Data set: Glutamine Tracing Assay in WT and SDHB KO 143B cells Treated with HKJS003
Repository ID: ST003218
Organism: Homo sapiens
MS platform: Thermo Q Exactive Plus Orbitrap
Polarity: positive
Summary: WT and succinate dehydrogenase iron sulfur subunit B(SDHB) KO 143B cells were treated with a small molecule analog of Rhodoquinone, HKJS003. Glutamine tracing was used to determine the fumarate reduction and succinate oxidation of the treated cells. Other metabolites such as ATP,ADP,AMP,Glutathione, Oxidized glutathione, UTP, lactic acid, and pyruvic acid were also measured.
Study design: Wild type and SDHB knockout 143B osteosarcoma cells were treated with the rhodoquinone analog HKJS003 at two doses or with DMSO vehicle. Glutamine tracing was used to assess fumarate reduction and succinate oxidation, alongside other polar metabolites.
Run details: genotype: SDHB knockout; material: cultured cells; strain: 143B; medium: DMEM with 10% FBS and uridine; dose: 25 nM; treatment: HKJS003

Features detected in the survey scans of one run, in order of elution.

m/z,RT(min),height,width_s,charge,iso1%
319.114,10.04,6.3e4,9,-,-
118.091,10.04,5.7e4,55,-,-
567.970,10.04,5.7e4,16,-,-
130.164,10.04,4.4e4,7,-,-
290.146,10.04,4.1e4,12,-,-
84.064,10.04,3.5e4,49,-,-
159.100,10.04,3.5e4,17,-,-
191.066,10.06,2.9e5,13,1,10
529.987,10.06,1.6e5,23,-,-
195.080,10.06,6.5e4,13,-,-
134.045,10.06,6.1e4,15,-,-
139.053,10.06,4.6e4,80,-,-
196.077,10.06,4.6e4,7,-,-
364.171,10.06,4.5e4,6,-,-
145.097,10.06,3.3e4,12,-,-
333.300,10.06,3.2e4,22,-,-
295.143,10.08,2.1e5,10,-,-
274.015,10.08,7.1e4,17,-,-
106.053,10.08,5.4e4,6,-,-
532.979,10.08,4.8e4,16,-,-
358.876,10.08,4.2e4,10,-,-
293.137,10.08,4.1e4,7,-,-
222.112,10.08,4.0e4,12,-,-
244.191,10.08,2.9e4,12,-,-
144.175,10.08,2.9e4,15,-,-
135.081,10.08,2.6e4,10,-,-
291.130,10.11,1.9e5,10,-,-
104.104,10.11,1.1e5,12,-,-
337.172,10.11,5.9e4,13,-,-
294.140,10.11,4.3e4,12,-,-
383.218,10.11,2.9e4,22,-,-
216.160,10.11,2.9e4,7,-,-
129.055,10.11,2.8e4,6,-,-
127.039,10.13,2.8e5,4,-,-
364.065,10.13,5.6e4,12,-,-
309.166,10.13,5.6e4,12,-,-
436.342,10.13,3.6e4,54,-,-
213.094,10.13,3.4e4,86,-,-
143.118,10.13,2.9e4,25,-,-
137.065,10.13,2.8e4,12,-,-
184.133,10.13,2.5e4,10,-,-
303.048,10.16,1.1e5,15,-,-
136.112,10.16,3.9e4,17,-,-
343.040,10.16,3.4e4,7,-,-
536.374,10.16,3.2e4,25,-,-
107.086,10.16,2.6e4,12,-,-
118.090,10.18,5.2e4,47,-,-
440.963,10.18,5.1e4,12,-,-
234.185,10.18,3.6e4,25,-,-
72.045,10.18,3.3e4,48,-,-
268.104,10.18,3.1e4,28,-,-
384.072,10.18,3.1e4,10,-,-
124.044,10.18,3.0e4,36,-,-
261.037,10.20,4.1e5,12,-,-
333.058,10.20,1.1e5,15,-,-
521.067,10.20,8.8e4,9,-,-
109.029,10.20,8.7e4,12,-,-
402.978,10.20,7.6e4,15,-,-
618.074,10.20,4.5e4,13,-,-
161.096,10.20,2.6e4,13,-,-
243.027,10.23,4.0e5,12,-,-
98.985,10.23,3.4e5,12,-,-
278.064,10.23,2.2e5,13,-,-
140.011,10.23,1.8e5,12,-,-
298.993,10.23,8.3e4,10,-,-
543.049,10.23,8.1e4,12,-,-
428.093,10.23,7.5e4,13,-,-
744.083,10.23,5.9e4,12,-,-
360.996,10.23,5.7e4,13,-,-
356.169,10.23,4.9e4,10,-,-
462.945,10.23,4.0e4,9,-,-
373.051,10.23,4.0e4,13,-,-
74.106,10.23,3.8e4,13,-,-
284.053,10.23,3.7e4,10,-,-
148.061,10.25,3.4e5,12,-,-
207.006,10.25,2.7e5,12,-,-
432.112,10.25,2.4e5,12,-,-
433.109,10.25,1.6e5,10,1,19
305.001,10.25,1.4e5,15,-,-
565.031,10.25,6.8e4,9,-,-
355.173,10.25,6.4e4,13,-,-
91.055,10.25,6.1e4,20,-,-
106.053,10.25,5.2e4,25,-,-
454.094,10.25,5.0e4,10,-,-
424.960,10.25,4.1e4,15,-,-
343.054,10.25,3.2e4,7,-,-
427.095,10.28,2.4e5,15,-,-
327.080,10.28,1.7e5,13,-,-
310.115,10.28,1.1e5,13,-,-
311.112,10.28,7.2e4,12,-,-
118.083,10.28,4.3e4,9,-,-
99.045,10.28,4.0e4,12,-,-
132.077,10.28,3.6e4,19,-,-
107.071,10.28,3.5e4,9,-,-
144.048,10.30,3.5e5,29,-,-
175.144,10.30,2.6e5,12,-,-
277.103,10.30,9.0e4,12,-,-
449.077,10.30,7.1e4,15,-,-
685.204,10.30,4.1e4,204,-,-
257.153,10.30,3.8e4,10,-,-
